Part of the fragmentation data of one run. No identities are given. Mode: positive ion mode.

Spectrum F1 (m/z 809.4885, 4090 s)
339.981 ... 15
417.403 ... 51
435.403 ... 100
792.303 ... 21

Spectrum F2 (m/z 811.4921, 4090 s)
183.974 ... 7
340.017 ... 19
341.026 ... 9
342.028 ... 14
347.420 ... 3
417.476 ... 41
418.479 ... 39
419.483 ... 38
435.466 ... 100
437.486 ... 74
753.826 ... 5
754.727 ... 7
755.683 ... 4
792.821 ... 15
793.790 ... 39
794.530 ... 37

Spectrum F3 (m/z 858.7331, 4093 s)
184.049 ... 82
717.699 ... 100
839.881 ... 3
840.892 ... 10

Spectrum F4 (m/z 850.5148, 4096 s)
184.074 ... 29
467.384 ... 15
495.507 ... 25
523.531 ... 10
549.506 ... 31
551.512 ... 20
563.578 ... 9
565.606 ... 16
576.459 ... 24
577.501 ... 34
606.744 ... 13
633.655 ... 12
661.672 ... 19
665.654 ... 15
790.210 ... 8
793.718 ... 9
794.707 ... 63
814.965 ... 12
815.843 ... 38
831.868 ... 48
832.903 ... 100
833.829 ... 36

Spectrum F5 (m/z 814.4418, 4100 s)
184.045 ... 53
259.173 ... 8
392.182 ... 9
437.426 ... 7
451.480 ... 5
474.309 ... 6
475.443 ... 5
476.398 ... 18
502.429 ... 18
515.487 ... 5
521.498 ... 71
543.481 ... 41
545.512 ... 4
547.538 ... 11
549.570 ... 14
569.481 ... 33
629.600 ... 69
673.689 ... 9
779.743 ... 7
795.823 ... 59
796.818 ... 50
797.721 ... 100

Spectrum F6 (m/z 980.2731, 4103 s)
147.065 ... 18
149.045 ... 79
167.056 ... 8
207.032 ... 17
221.084 ... 96
225.042 ... 49
239.095 ... 37
266.998 ... 13
281.051 ... 100
285.009 ... 32
295.099 ... 5
299.061 ... 85
326.966 ... 9
341.017 ... 90
344.976 ... 17
355.069 ... 86
359.028 ... 78
400.984 ... 17
415.036 ... 39
418.990 ... 7
429.088 ... 15
475.001 ... 8

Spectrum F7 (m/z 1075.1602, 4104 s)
300.325 ... 4
522.581 ... 95
523.595 ... 87
524.599 ... 49
525.627 ... 36
550.621 ... 42
551.599 ... 38
552.639 ... 100
553.642 ... 79
605.672 ... 3
609.710 ... 4
712.761 ... 3
786.800 ... 3
997.965 ... 10
1012.130 ... 4
1027.808 ... 22
1039.037 ... 3
1039.989 ... 9
1057.049 ... 13
1058.082 ... 6
1065.708 ... 4
1066.924 ... 3

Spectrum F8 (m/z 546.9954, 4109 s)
95.085 ... 49
97.101 ... 48
100.969 ... 31
109.101 ... 70
111.117 ... 64
123.117 ... 100
132.039 ... 27
132.043 ... 27
137.132 ... 55
162.207 ... 31
306.316 ... 51
349.188 ... 36
417.372 ... 41
431.035 ... 32
435.466 ... 31

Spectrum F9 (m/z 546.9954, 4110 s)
123.164 ... 7
151.175 ... 11
235.262 ... 5
277.272 ... 4
278.307 ... 3
295.284 ... 12
309.325 ... 5
323.351 ... 9
365.343 ... 8
379.325 ... 11
389.433 ... 3
407.492 ... 9
417.386 ... 3
435.444 ... 15
445.714 ... 4
449.500 ... 13
463.492 ... 17
473.413 ... 71
477.515 ... 8
511.604 ... 6
528.555 ... 24
529.537 ... 100

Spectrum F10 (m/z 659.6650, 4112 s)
253.189 ... 6
267.206 ... 6
281.225 ... 7
295.265 ... 7
309.318 ... 7
323.309 ... 7
337.308 ... 8
351.405 ... 9
365.354 ... 9
379.428 ... 8
393.476 ... 8
407.411 ... 7
421.438 ... 7
435.510 ... 9
449.444 ... 7
491.534 ... 7
505.572 ... 6
519.504 ... 8
533.498 ... 8
603.708 ... 8
623.699 ... 12
641.714 ... 100

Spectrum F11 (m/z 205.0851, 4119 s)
109.101 ... 48
134.115 ... 41
135.117 ... 73
149.132 ... 61
163.967 ... 47
205.086 ... 100

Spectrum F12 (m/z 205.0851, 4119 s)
135.175 ... 14
148.997 ... 100
163.113 ... 4
163.944 ... 12
188.029 ... 4

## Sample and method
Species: Homo sapiens
Instrument: LTQ Orbitrap Velos
Run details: treatment: mock infection; extract: MPLEx chloroform phase (lipids); method: lipidomics, positive mode, HSS T3 column, LTQ Orbitrap Velos; time: 0 h; material: primary human microvascular endothelial cells
Project: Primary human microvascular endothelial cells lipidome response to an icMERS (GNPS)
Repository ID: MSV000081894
